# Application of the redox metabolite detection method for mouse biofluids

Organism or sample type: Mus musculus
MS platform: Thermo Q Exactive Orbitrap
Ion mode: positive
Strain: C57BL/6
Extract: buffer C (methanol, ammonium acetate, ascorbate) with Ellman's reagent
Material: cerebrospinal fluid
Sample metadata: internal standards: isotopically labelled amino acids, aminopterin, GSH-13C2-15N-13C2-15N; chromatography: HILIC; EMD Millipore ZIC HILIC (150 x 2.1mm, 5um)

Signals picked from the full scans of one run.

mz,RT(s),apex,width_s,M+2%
155.118,768,2.4e4,55,-
189.148,768,2.4e4,72,-
128.071,768,2.3e4,33,-
154.050,768,2.2e4,9,-
242.914,768,2.1e4,9,-
190.163,770,9.8e4,22,-
244.932,770,4.5e4,28,-
115.087,770,3.2e4,20,-
168.123,770,2.8e4,9,-
444.331,770,2.5e4,11,-
686.200,770,2.5e4,20,-
220.182,770,2.3e4,33,-
244.190,770,2.0e4,13,-
278.268,770,2.0e4,11,-
116.071,773,7.7e4,28,-
133.097,773,5.9e4,20,-
520.104,773,4.1e4,22,-
217.950,773,3.2e4,39,-
83.060,773,3.0e4,9,-
186.912,773,2.7e4,28,-
327.252,773,2.1e4,13,-
210.196,773,2.0e4,9,-
166.107,773,1.9e4,11,-
352.921,773,1.9e4,11,-
126.091,773,1.9e4,15,-
371.021,775,5.5e4,18,-
393.003,775,3.4e4,15,-
125.038,775,2.7e4,28,-
226.936,775,2.6e4,24,-
183.102,775,2.4e4,39,-
405.299,775,2.1e4,20,-
414.005,777,1.1e5,13,-
347.071,777,4.8e4,15,-
138.055,777,2.8e4,83,-
164.103,777,2.5e4,9,-
218.984,777,2.5e4,37,-
409.183,777,2.3e4,15,-
167.154,777,2.2e4,13,-
422.337,777,2.2e4,9,-
366.066,779,7.2e4,20,-
322.909,779,2.6e4,22,-
759.219,779,2.5e4,22,-
220.919,779,2.1e4,24,-
369.053,779,2.0e4,13,-
445.119,779,1.9e4,18,-
240.096,779,1.9e4,26,-
87.044,779,1.9e4,13,-
421.321,781,3.7e4,99,-
180.044,781,3.0e4,35,-
242.914,781,1.9e4,9,-
266.914,781,1.9e4,15,-
214.032,783,4.8e4,123,-
521.381,783,3.4e4,11,-
448.349,783,2.3e4,11,-
164.930,786,7.4e4,103,-
169.086,786,2.1e4,77,-
98.984,788,3.3e4,11,-
177.039,788,2.9e4,24,-
408.272,788,2.8e4,37,-
685.201,788,2.7e4,13,-
130.933,788,2.7e4,22,-
268.190,788,2.4e4,31,-
122.096,788,2.4e4,9,-
252.159,788,2.2e4,20,-
312.167,788,2.1e4,24,-
297.057,788,2.1e4,15,-
221.017,788,1.9e4,11,-
196.980,788,1.8e4,9,-
241.154,790,3.4e4,39,-
415.042,790,3.3e4,61,-
111.055,790,2.8e4,39,-
240.142,790,2.6e4,79,-
172.097,790,2.2e4,42,-
125.107,790,2.0e4,9,-
184.181,790,2.0e4,18,-
305.268,790,1.9e4,9,-
139.018,792,1.4e5,39,-
122.060,792,2.8e4,31,-
203.955,794,3.8e4,102,-
415.211,794,2.5e4,15,-
166.064,794,2.5e4,18,-
118.050,794,2.4e4,9,-
150.128,794,2.2e4,22,-
178.123,794,2.1e4,26,-
144.102,797,3.5e4,35,-
316.188,797,3.3e4,96,-
125.038,797,3.2e4,15,-
173.153,797,3.2e4,55,-
664.461,797,3.1e4,39,-
521.380,797,2.8e4,20,-
464.143,797,2.7e4,50,-
448.290,797,2.7e4,22,-
218.984,797,2.4e4,24,-
123.080,797,2.4e4,15,-
220.182,797,2.4e4,22,-
308.885,797,2.3e4,20,-
197.008,797,2.1e4,13,-
405.299,797,2.0e4,22,-
167.081,799,3.1e4,46,-
445.119,799,2.5e4,26,-
